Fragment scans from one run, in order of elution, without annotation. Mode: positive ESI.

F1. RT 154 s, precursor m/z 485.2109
intense, 50-100% | 133.0510, 276.1454
moderate, 15-50% | 132.0824, 178.0872, 258.1335
faint, 0-15% | 136.0772, 144.1048, 179.0881, 185.0969, 208.0937, 217.0862, 243.1175, 277.1490, 307.1635

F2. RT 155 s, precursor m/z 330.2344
intense, 50-100% | 136.0769
faint, 0-15% | 110.0734, 116.1065, 119.0498, 120.0839, 129.1044, 137.0819, 142.1283, 156.1003, 166.0607, 166.0903, 173.1295, 185.1636, 186.1712

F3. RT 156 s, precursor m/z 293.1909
intense, 50-100% | 202.1079
moderate, 15-50% | 102.0934, 123.1177, 145.0514
faint, 0-15% | 136.0763, 203.1104, 228.1217, 284.1839

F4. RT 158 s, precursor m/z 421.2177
intense, 50-100% | 133.0504, 276.1428
moderate, 15-50% | 136.0758, 144.1015, 258.1326, 262.1297, 277.1485
faint, 0-15% | 98.0979, 134.0508, 141.1045, 187.1068, 240.1270, 243.1702, 244.1149

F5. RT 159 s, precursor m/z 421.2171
intense, 50-100% | 133.0511, 276.1443
moderate, 15-50% | 144.1037, 258.1311, 262.1283
faint, 0-15% | 98.0994, 134.0550, 136.0742, 141.1003, 217.1266, 243.1726, 277.1454, 363.1604, 421.2184

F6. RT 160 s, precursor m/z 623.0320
intense, 50-100% | 540.0056, 623.0304
moderate, 15-50% | 393.9706, 413.9774, 455.9869, 475.9944, 477.9893, 558.0152
faint, 0-15% | 289.9446, 331.9536, 351.9595, 415.9721, 457.9826, 541.0091

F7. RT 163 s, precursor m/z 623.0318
intense, 50-100% | 540.0061, 623.0320
moderate, 15-50% | 393.9708, 455.9879, 475.9939, 477.9887, 558.0170
faint, 0-15% | 289.9426, 331.9550, 351.9599, 413.9770, 415.9728, 457.9821, 541.0103

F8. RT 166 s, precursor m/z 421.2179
intense, 50-100% | 133.0507, 262.1285
moderate, 15-50% | 144.1025, 244.1192, 276.1439, 363.1631
faint, 0-15% | 130.0891, 134.0531, 136.0775, 161.0468, 216.1205, 243.1703, 258.1345, 263.1312

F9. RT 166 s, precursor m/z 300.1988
intense, 50-100% | 144.1018, 202.1078, 216.1230
moderate, 15-50% | 123.1188, 159.0657, 162.0773, 217.1286, 245.1495
faint, 0-15% | 115.0415, 143.1182, 145.0500, 227.1407, 242.1377, 246.1544

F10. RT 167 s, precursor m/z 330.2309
intense, 50-100% | 116.1076
moderate, 15-50% | 115.0420, 123.1181, 173.1300, 330.2277
faint, 0-15% | 110.0725, 116.0749, 117.1120, 136.0732, 142.1243, 166.0611, 171.1461, 237.1360, 261.1378

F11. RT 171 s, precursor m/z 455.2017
intense, 50-100% | 133.0502, 262.1284
moderate, 15-50% | 244.1175
faint, 0-15% | 110.0706, 132.0849, 136.0780, 144.1042, 145.0642, 226.1115, 228.1410, 239.0899, 263.1340, 310.1310, 452.2282

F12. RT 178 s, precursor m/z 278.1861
intense, 50-100% | 120.0829, 202.1081
moderate, 15-50% | 123.1187, 140.1430, 145.0506, 159.0673, 171.1295, 216.1240, 258.1692
faint, 0-15% | 99.0433, 102.0935, 184.0612, 203.1102, 228.1295

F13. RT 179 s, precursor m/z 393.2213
intense, 50-100% | 114.0927
moderate, 15-50% | 120.0825, 136.0757, 174.1151, 200.0681, 216.1229, 232.1205, 273.1805, 309.1762
faint, 0-15% | 175.0851, 196.0630, 227.1773, 235.0817, 246.0800

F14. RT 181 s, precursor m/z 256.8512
intense, 50-100% | 102.0929, 202.1093
moderate, 15-50% | 123.1177, 145.0522
faint, 0-15% | 99.0446, 124.1187, 128.1106, 144.0686, 158.1154, 184.0977, 203.1115, 221.1102, 230.1121, 245.1549

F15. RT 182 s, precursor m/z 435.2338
intense, 50-100% | 133.0507, 276.1435
moderate, 15-50% | 258.1330
faint, 0-15% | 98.0991, 115.0387, 120.0827, 134.0543, 144.1026, 202.1075, 230.1387, 257.1859, 266.0824, 277.1470

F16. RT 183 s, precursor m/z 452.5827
intense, 50-100% | 213.1212, 310.1268
moderate, 15-50% | 116.0687, 120.0823, 133.0508, 144.0675, 158.1205, 173.1314, 178.0859, 201.1257, 228.0855, 246.1029, 274.1288, 342.0781

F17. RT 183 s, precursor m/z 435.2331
intense, 50-100% | 133.0510, 276.1440
moderate, 15-50% | 258.1335
faint, 0-15% | 98.0988, 115.0397, 134.0541, 144.1033, 161.0498, 201.1227, 202.1070, 230.1374, 257.1829, 277.1439

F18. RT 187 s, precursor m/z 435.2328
intense, 50-100% | 133.0501, 276.1447
moderate, 15-50% | 144.1025, 258.1335
faint, 0-15% | 98.0978, 115.0399, 134.0536, 155.1199, 161.0462, 201.1251, 202.1079, 230.1404, 240.1250, 277.1466

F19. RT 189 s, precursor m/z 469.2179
intense, 50-100% | 133.0507, 276.1441
faint, 0-15% | 98.0977, 134.0551, 144.1024, 213.1253, 214.1514, 215.1419, 243.1318, 258.1331, 277.1461, 367.1451, 383.1378, 396.1703

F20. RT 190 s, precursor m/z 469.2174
intense, 50-100% | 133.0506, 276.1437
moderate, 15-50% | 258.1342
faint, 0-15% | 98.0981, 115.0403, 134.0533, 144.1016, 178.0877, 197.1269, 214.1531, 230.1388, 242.1486, 277.1473

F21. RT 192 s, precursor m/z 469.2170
intense, 50-100% | 133.0501, 276.1445
moderate, 15-50% | 144.1024, 258.1325
faint, 0-15% | 98.0949, 134.0548, 161.0453, 178.0882, 197.1303, 230.1378, 235.1099, 240.1218, 277.1451, 291.1691

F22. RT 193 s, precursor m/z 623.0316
intense, 50-100% | 540.0059, 623.0323
moderate, 15-50% | 393.9708, 413.9764, 455.9871, 475.9935, 477.9890, 558.0175
faint, 0-15% | 289.9424, 331.9532, 351.9585, 415.9718, 457.9815, 541.0093

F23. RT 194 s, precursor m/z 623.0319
intense, 50-100% | 540.0065, 623.0324
moderate, 15-50% | 393.9709, 455.9863, 475.9930, 477.9901, 558.0166
faint, 0-15% | 289.9434, 331.9534, 351.9593, 413.9765, 415.9730, 457.9853, 541.0085

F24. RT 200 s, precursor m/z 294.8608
intense, 50-100% | 202.1065
moderate, 15-50% | 102.0940, 123.1186, 145.0509, 159.0665, 216.1237
faint, 0-15% | 99.0480, 115.0444, 124.1196, 126.0574, 203.1146, 227.1370, 245.1498, 284.1852

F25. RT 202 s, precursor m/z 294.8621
intense, 50-100% | 202.1082
moderate, 15-50% | 102.0937, 123.1189, 145.0507, 203.1094, 216.1227
faint, 0-15% | 99.0444, 159.0639, 184.0962, 217.1278, 227.1409, 228.1236, 245.1560, 293.1298

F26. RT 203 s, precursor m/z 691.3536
intense, 50-100% | 233.1648, 318.1837, 403.2716
moderate, 15-50% | 143.1219, 261.1572, 319.1852, 404.2663
faint, 0-15% | 136.0787, 201.1255, 274.1038, 431.2711, 432.2641, 540.0095, 602.0324

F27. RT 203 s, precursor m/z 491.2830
intense, 50-100% | 275.1105, 491.2814
moderate, 15-50% | 473.2695
faint, 0-15% | 120.0851, 158.1183, 159.0647, 171.0605, 186.0780, 216.1319, 276.1133, 433.2803, 455.2656, 474.2751, 475.2729

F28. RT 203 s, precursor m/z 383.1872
intense, 50-100% | 185.0975
moderate, 15-50% | 129.1018, 201.1231, 213.1260, 259.1281
faint, 0-15% | 116.0698, 126.0281, 130.1060, 184.0950, 186.1186, 198.1060, 214.1005, 227.0876, 331.2082

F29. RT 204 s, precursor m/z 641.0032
intense, 50-100% | 602.0228
moderate, 15-50% | 213.1247, 641.0033
faint, 0-15% | 147.1117, 185.1335, 186.0777, 287.1364, 300.1502, 337.2188, 455.9743, 540.0012, 604.0308, 622.0204, 639.2811

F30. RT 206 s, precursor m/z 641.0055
intense, 50-100% | 602.0209
moderate, 15-50% | 603.0319, 641.0075
faint, 0-15% | 136.0767, 172.1170, 183.1511, 200.1398, 213.1234, 301.1866, 316.1450, 338.1989, 429.2403, 562.0269, 622.0192

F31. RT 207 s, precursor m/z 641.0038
intense, 50-100% | 602.0206
moderate, 15-50% | 603.0182, 641.0049
faint, 0-15% | 129.1076, 177.1035, 210.1039, 213.1221, 214.1223, 248.1092, 393.9666, 514.3342, 518.0071, 519.0034, 581.9995

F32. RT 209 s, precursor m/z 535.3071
intense, 50-100% | 535.3116
moderate, 15-50% | 319.1349, 373.2612
faint, 0-15% | 120.0793, 128.0699, 147.1172, 185.0975, 258.1292, 276.1399, 279.1388, 320.1374, 517.2933, 518.3057, 520.3109

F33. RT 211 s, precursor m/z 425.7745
intense, 50-100% | 202.1077
moderate, 15-50% | 123.1193, 185.0974, 199.1104, 284.6843
faint, 0-15% | 162.0757, 184.1251, 194.1580, 276.0931, 284.2003, 295.1022, 307.1082, 310.1313, 324.2103

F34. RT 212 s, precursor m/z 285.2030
intense, 50-100% | 145.0507, 202.1088, 285.2022
moderate, 15-50% | 123.1142, 184.1344, 203.1118, 216.1042
faint, 0-15% | 95.0891, 99.0384, 127.0326, 185.0982, 217.1081, 228.1226, 247.0863

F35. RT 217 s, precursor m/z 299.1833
intense, 50-100% | 299.1823
moderate, 15-50% | 202.1088
faint, 0-15% | 102.0920, 116.1027, 123.1197, 126.0478, 145.0481, 159.0652, 216.1239, 239.0869, 257.0669, 257.2462, 275.0771, 297.1636

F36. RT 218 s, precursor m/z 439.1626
intense, 50-100% | 275.0797
moderate, 15-50% | 257.0691
faint, 0-15% | 102.0899, 202.1086, 231.0864, 239.0577, 258.0741, 276.0853, 439.1617

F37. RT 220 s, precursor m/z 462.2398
intense, 50-100% | 127.0333, 201.1284
moderate, 15-50% | 184.0922, 186.1067, 418.2518
faint, 0-15% | 145.0639, 173.0993, 185.0947, 187.1085, 202.1326, 244.0477, 293.1571, 327.1478, 419.2496

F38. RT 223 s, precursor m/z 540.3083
intense, 50-100% | 185.0990
moderate, 15-50% | 127.0340, 186.1058, 496.3182, 497.3254
faint, 0-15% | 126.0204, 128.0362, 145.0443, 180.0618, 187.0943, 209.1219, 230.0964, 435.2145, 498.3246

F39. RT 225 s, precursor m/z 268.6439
intense, 50-100% | 127.0339, 185.0983, 186.1071
moderate, 15-50% | 230.0968
faint, 0-15% | 100.0219, 109.1008, 126.0230, 143.0288, 153.0121, 171.0210, 181.1188, 187.1122, 209.1163, 267.1233

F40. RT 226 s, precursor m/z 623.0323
intense, 50-100% | 540.0068, 623.0329
moderate, 15-50% | 393.9706, 455.9872, 475.9937, 477.9907, 558.0173
faint, 0-15% | 289.9446, 331.9532, 351.9593, 413.9761, 415.9729, 457.9841, 541.0074

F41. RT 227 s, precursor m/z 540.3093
intense, 50-100% | 185.0978
moderate, 15-50% | 127.0334, 186.1056, 496.3184, 498.3371
faint, 0-15% | 126.0266, 145.0448, 181.1287, 187.0926, 275.1989, 324.2096, 419.2367, 497.3199, 499.3367

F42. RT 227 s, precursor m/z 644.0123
intense, 50-100% | 602.0226, 644.0109
moderate, 15-50% | 603.0120
faint, 0-15% | 110.0736, 173.1287, 185.1024, 238.1115, 284.2006, 371.9677, 383.2619, 392.4377, 517.9829, 582.0146, 601.9547

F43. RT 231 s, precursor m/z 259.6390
intense, 50-100% | 185.0983
moderate, 15-50% | 127.0336, 186.1047
faint, 0-15% | 102.0929, 111.0582, 124.1246, 125.0171, 126.0268, 127.0068, 171.0809, 175.0782, 187.0971, 222.1214, 233.0706

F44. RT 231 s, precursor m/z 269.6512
intense, 50-100% | 127.0335, 185.0990, 186.1069
moderate, 15-50% | 171.0239, 193.1214, 207.0964, 230.0965
faint, 0-15% | 105.0715, 126.0264, 137.0967, 153.0140, 187.1080, 194.1256, 229.0884

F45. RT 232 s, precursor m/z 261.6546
intense, 50-100% | 185.0985
moderate, 15-50% | 186.1053
faint, 0-15% | 126.0253, 127.0343, 128.0374, 170.0753, 187.0921, 202.1063, 230.0962

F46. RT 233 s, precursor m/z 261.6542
intense, 50-100% | 185.0980
moderate, 15-50% | 186.1022
faint, 0-15% | 123.1191, 126.0276, 127.0337, 145.0499, 170.0738, 187.0987, 202.1077, 230.0926

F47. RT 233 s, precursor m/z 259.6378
intense, 50-100% | 185.0984
moderate, 15-50% | 186.1040
faint, 0-15% | 119.0867, 126.0264, 127.0330, 145.1031, 149.0998, 170.0759, 187.1062, 191.1378, 202.1161, 230.0973

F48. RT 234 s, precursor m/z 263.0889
intense, 50-100% | 185.0973
moderate, 15-50% | 102.0915, 126.0271, 145.0522, 186.1000, 202.1055
faint, 0-15% | 119.0404, 123.1189, 125.0189, 127.0357, 131.0884, 170.0738, 187.0971, 188.0915

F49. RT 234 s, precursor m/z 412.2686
intense, 50-100% | 240.1596
moderate, 15-50% | 154.1239
faint, 0-15% | 170.0838, 241.1622

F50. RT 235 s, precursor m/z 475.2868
intense, 50-100% | 275.1098, 457.2752, 475.2868
faint, 0-15% | 261.1327, 276.1120, 417.2785, 439.2701, 440.2675, 458.2792, 459.2816

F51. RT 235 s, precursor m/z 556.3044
intense, 50-100% | 185.0979
faint, 0-15% | 126.0220, 127.0313, 146.0800, 171.0222, 186.1035, 187.0924, 202.0972, 258.1407, 289.1797, 324.2116, 424.2206, 512.3159, 513.3207

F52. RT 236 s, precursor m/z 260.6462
intense, 50-100% | 185.0984
moderate, 15-50% | 126.0267, 186.1064
faint, 0-15% | 99.0131, 121.0655, 127.0322, 139.0752, 145.0544, 157.0726, 170.0755, 187.0926, 202.1087, 218.0793, 230.0952

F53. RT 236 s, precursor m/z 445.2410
intense, 50-100% | 445.2399
moderate, 15-50% | 231.0841, 240.1608, 427.2321
faint, 0-15% | 133.9767, 145.0540, 170.0820, 189.0827, 202.1049, 232.0882, 315.1456, 387.2308, 422.7254, 425.1726

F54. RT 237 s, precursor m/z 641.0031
intense, 50-100% | 602.0215
moderate, 15-50% | 289.9429, 539.9996, 582.0162, 603.0271
faint, 0-15% | 104.9928, 214.1306, 299.1757, 355.2083, 428.0592, 454.2652, 599.3107, 622.0312, 639.3062

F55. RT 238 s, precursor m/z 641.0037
intense, 50-100% | 602.0226
moderate, 15-50% | 603.0233, 604.0360, 622.0277, 638.2698, 640.9996
faint, 0-15% | 110.0818, 299.1632, 377.1468, 518.0092, 538.0202, 540.0106, 637.9593, 638.3937

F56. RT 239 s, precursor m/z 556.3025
intense, 50-100% | 185.0988
moderate, 15-50% | 202.1097, 324.2053
faint, 0-15% | 127.0295, 145.0401, 184.0761, 197.1262, 212.1207, 213.1310, 216.1249, 325.2128, 368.2041, 494.3129, 510.2993

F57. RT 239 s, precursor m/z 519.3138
intense, 50-100% | 319.1356, 519.3132
moderate, 15-50% | 320.1382, 483.2913, 501.3033
faint, 0-15% | 261.1319, 461.3038, 484.2926, 502.3069

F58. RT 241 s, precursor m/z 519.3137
intense, 50-100% | 319.1373, 519.3146
moderate, 15-50% | 501.3023
faint, 0-15% | 185.0984, 214.0897, 229.0853, 320.1386, 346.1553, 419.2312, 431.2069, 443.3035, 461.3068, 483.2883, 502.3008

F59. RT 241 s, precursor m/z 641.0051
intense, 50-100% | 602.0236
moderate, 15-50% | 622.0361, 641.0056
faint, 0-15% | 244.1029, 269.0789, 281.1412, 289.1138, 310.9847, 403.1512, 441.1087, 455.9821, 457.2168, 521.1894, 603.0309

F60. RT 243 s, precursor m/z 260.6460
intense, 50-100% | 127.0332, 185.0988, 186.1063
moderate, 15-50% | 107.0499, 126.0264, 170.0755, 177.1278, 229.0896, 230.0965, 235.1331
faint, 0-15% | 121.0648, 171.1158, 187.1063, 191.1439

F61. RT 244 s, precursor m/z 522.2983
intense, 50-100% | 185.0987
faint, 0-15% | 126.0260, 127.0338, 186.1032, 187.0974, 229.0870, 230.0936, 281.0711, 419.2380, 478.3017, 519.3179

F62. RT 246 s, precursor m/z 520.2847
intense, 50-100% | 417.2193
moderate, 15-50% | 185.1003, 399.2062, 433.2135
faint, 0-15% | 127.0361, 145.0421, 186.1023, 235.1291, 261.1365, 292.2045, 319.1345, 418.2254, 461.2123, 476.2993

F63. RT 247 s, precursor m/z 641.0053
intense, 50-100% | 602.0228
moderate, 15-50% | 603.0259, 638.4131, 641.0054
faint, 0-15% | 154.1407, 245.0747, 259.0618, 333.2083, 363.1602, 514.2113, 518.0179, 540.0078, 582.0267, 639.4273

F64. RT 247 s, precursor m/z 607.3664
intense, 50-100% | 607.3707
faint, 0-15% | 120.0844, 130.0650, 135.1135, 157.0885, 167.0412, 203.0667, 227.1330, 242.9769, 263.0643, 391.2157, 407.1928, 531.3451, 589.3651

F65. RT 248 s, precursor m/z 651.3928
intense, 50-100% | 651.3923
moderate, 15-50% | 633.3826
faint, 0-15% | 163.1522, 184.0853, 202.1118, 268.0959, 269.0981, 334.1782, 346.0304, 451.2237, 593.3857, 615.3793, 634.3845, 635.3967

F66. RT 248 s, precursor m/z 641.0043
intense, 50-100% | 602.0238
moderate, 15-50% | 641.0025
faint, 0-15% | 160.1182, 175.1083, 178.1355, 232.0548, 330.0756, 363.1818, 455.2263, 511.2463, 539.9935, 582.0087, 603.0259, 639.3610

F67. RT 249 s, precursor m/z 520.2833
intense, 50-100% | 417.2201
moderate, 15-50% | 185.0997, 186.1031, 261.1438, 292.1988, 399.2072, 418.2230, 433.2154, 476.2966
faint, 0-15% | 161.0981, 177.1247, 245.1103, 291.1940, 461.2054

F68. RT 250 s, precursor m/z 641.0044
intense, 50-100% | 330.0711, 602.0184
moderate, 15-50% | 511.2364
faint, 0-15% | 102.0570, 201.0347, 271.1011, 296.0911, 512.2397, 517.9990, 603.0238, 603.0450, 622.2634, 624.2917, 640.9960

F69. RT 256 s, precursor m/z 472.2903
intense, 50-100% | 216.1237
moderate, 15-50% | 159.0656, 202.1072, 217.1230, 258.1712, 275.1110, 324.2168, 371.2171, 457.2874
faint, 0-15% | 123.1152, 162.0734, 201.1142, 259.1768, 331.1887

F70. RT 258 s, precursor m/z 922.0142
intense, 50-100% | 922.0125
faint, 0-15% | 121.0653, 173.0254, 193.0827, 250.9422, 301.1335, 303.0653, 303.1285, 348.0919, 411.1567, 507.3392, 508.1556, 622.0385, 644.0021

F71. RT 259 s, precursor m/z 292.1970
intense, 50-100% | 202.1098
moderate, 15-50% | 123.1150, 145.0488
faint, 0-15% | 99.0464, 128.1060, 143.0905, 184.1004, 189.1272, 193.1371, 203.1126, 216.1241, 227.1385, 245.1202, 245.1489

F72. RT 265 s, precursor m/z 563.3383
intense, 50-100% | 563.3410
moderate, 15-50% | 363.1689
faint, 0-15% | 110.0704, 207.0810, 213.0829, 226.1209, 230.9377, 243.0534, 253.0743, 333.2222, 353.2409, 364.1624, 545.3348, 546.3209

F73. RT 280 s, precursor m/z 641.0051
intense, 50-100% | 602.0233
moderate, 15-50% | 603.0288
faint, 0-15% | 99.9960, 250.9613, 261.0341, 274.0258, 298.1802, 351.2177, 367.1861, 436.2047, 540.0073, 617.9620, 637.9976, 641.0009

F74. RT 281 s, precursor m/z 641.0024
intense, 50-100% | 602.0250
moderate, 15-50% | 540.0088
faint, 0-15% | 122.0469, 183.0772, 187.1113, 212.1431, 300.1658, 455.9786, 582.0186, 601.9254, 602.9694, 604.0259, 621.4319, 641.0075

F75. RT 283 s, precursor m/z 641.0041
intense, 50-100% | 602.0244
moderate, 15-50% | 540.0002, 603.0246, 622.0280
faint, 0-15% | 216.1201, 229.1239, 231.1682, 299.1201, 303.1464, 321.1319, 322.8890, 379.2333, 456.0278, 503.1514

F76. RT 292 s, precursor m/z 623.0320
intense, 50-100% | 540.0056, 623.0316
moderate, 15-50% | 393.9711, 413.9770, 455.9879, 475.9926, 477.9905, 558.0170
faint, 0-15% | 289.9433, 331.9551, 351.9588, 415.9725, 457.9817, 541.0081

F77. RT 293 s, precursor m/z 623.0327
intense, 50-100% | 540.0057, 623.0319
moderate, 15-50% | 393.9702, 413.9759, 455.9873, 475.9923, 477.9880, 558.0159
faint, 0-15% | 289.9432, 331.9540, 351.9601, 415.9714, 457.9826, 541.0081

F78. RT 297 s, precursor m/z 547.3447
intense, 50-100% | 363.1617, 529.3340, 547.3441
moderate, 15-50% | 530.3347
faint, 0-15% | 203.0744, 224.0333, 252.0364, 305.1652, 364.1671, 365.1623, 471.3302, 489.3336, 490.3239, 531.3482

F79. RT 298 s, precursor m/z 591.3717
intense, 50-100% | 591.3716
moderate, 15-50% | 407.1891, 573.3611
faint, 0-15% | 349.1823, 408.1911, 515.3532, 533.3599, 534.3704, 574.3636, 575.3673

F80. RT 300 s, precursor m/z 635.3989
intense, 50-100% | 635.3963
moderate, 15-50% | 617.3891
faint, 0-15% | 103.0390, 281.0786, 291.1963, 349.1896, 365.1568, 409.1750, 451.2174, 452.2118, 577.4027, 618.3946, 619.3967, 620.4058

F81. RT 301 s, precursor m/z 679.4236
intense, 50-100% | 679.4237
faint, 0-15% | 103.0418, 171.1522, 349.1946, 350.1993, 383.1711, 495.2411, 496.2470, 621.4229, 622.4205, 661.3470, 661.4084, 662.4141, 663.4529

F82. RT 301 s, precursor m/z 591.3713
intense, 50-100% | 591.3715
moderate, 15-50% | 407.1872, 573.3607
faint, 0-15% | 239.1365, 285.1454, 349.1817, 408.1934, 515.3578, 533.3638, 534.3604, 574.3660, 575.3643

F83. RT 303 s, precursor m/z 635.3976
intense, 50-100% | 635.3984
moderate, 15-50% | 617.3856
faint, 0-15% | 140.1431, 337.1976, 393.2086, 451.2140, 452.2165, 453.2310, 559.3771, 560.3753, 577.3945, 578.3952, 618.3925, 619.3972

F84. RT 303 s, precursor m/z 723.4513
intense, 50-100% | 723.4496
faint, 0-15% | 197.1360, 251.0891, 279.1594, 387.0984, 460.2415, 463.1384, 539.2660, 540.2682, 569.2498, 665.4437, 666.4440, 705.4349, 706.4357

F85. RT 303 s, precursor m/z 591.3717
intense, 50-100% | 591.3718
moderate, 15-50% | 407.1886, 573.3607
faint, 0-15% | 140.1425, 145.0703, 185.0827, 239.1386, 243.1381, 313.2104, 349.1797, 398.2346, 515.3519, 516.3685, 574.3677

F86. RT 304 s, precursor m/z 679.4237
intense, 50-100% | 679.4230
moderate, 15-50% | 661.4146
faint, 0-15% | 249.1844, 333.0001, 349.0119, 349.1930, 437.2268, 495.2390, 496.2487, 603.4171, 621.4101, 622.4203, 662.4137, 663.4174

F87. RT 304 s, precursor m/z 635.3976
intense, 50-100% | 635.3947
moderate, 15-50% | 617.3809
faint, 0-15% | 103.0439, 186.0880, 283.0804, 287.1166, 290.1757, 299.0835, 350.1669, 367.1724, 451.2108, 599.5477, 618.3975, 622.0491

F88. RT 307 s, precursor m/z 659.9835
intense, 50-100% | 349.1974, 367.1796, 385.1895
moderate, 15-50% | 209.0777, 333.2066, 347.1834, 350.1917, 351.2072, 657.3702
faint, 0-15% | 231.0577, 317.1698, 335.2157, 368.1832, 369.1917

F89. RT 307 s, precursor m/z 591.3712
intense, 50-100% | 591.3706
moderate, 15-50% | 407.1856
faint, 0-15% | 141.0791, 201.1238, 217.0973, 279.1646, 279.1880, 309.1353, 333.2082, 334.2233, 349.1943, 367.1779, 431.1900, 574.3539

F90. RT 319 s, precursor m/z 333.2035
intense, 50-100% | 333.2006
faint, 0-15% | 95.0876, 107.0921, 144.1007, 145.0503, 169.0951, 175.1132, 202.0873, 202.1076, 213.1155, 245.1536, 295.0947, 324.2220, 331.2115

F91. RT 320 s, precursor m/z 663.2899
intense, 50-100% | 335.2210, 337.2338, 337.2737
moderate, 15-50% | 261.1099, 333.2029, 334.2069, 336.2198, 338.2758
faint, 0-15% | 155.0095, 283.0941, 338.2398, 347.1847, 349.2031, 367.1802

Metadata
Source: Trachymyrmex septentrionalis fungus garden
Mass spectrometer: maXis
Extract: dichloromethane:methanol 2:1
Method: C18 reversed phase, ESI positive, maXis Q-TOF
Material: fungus garden
Data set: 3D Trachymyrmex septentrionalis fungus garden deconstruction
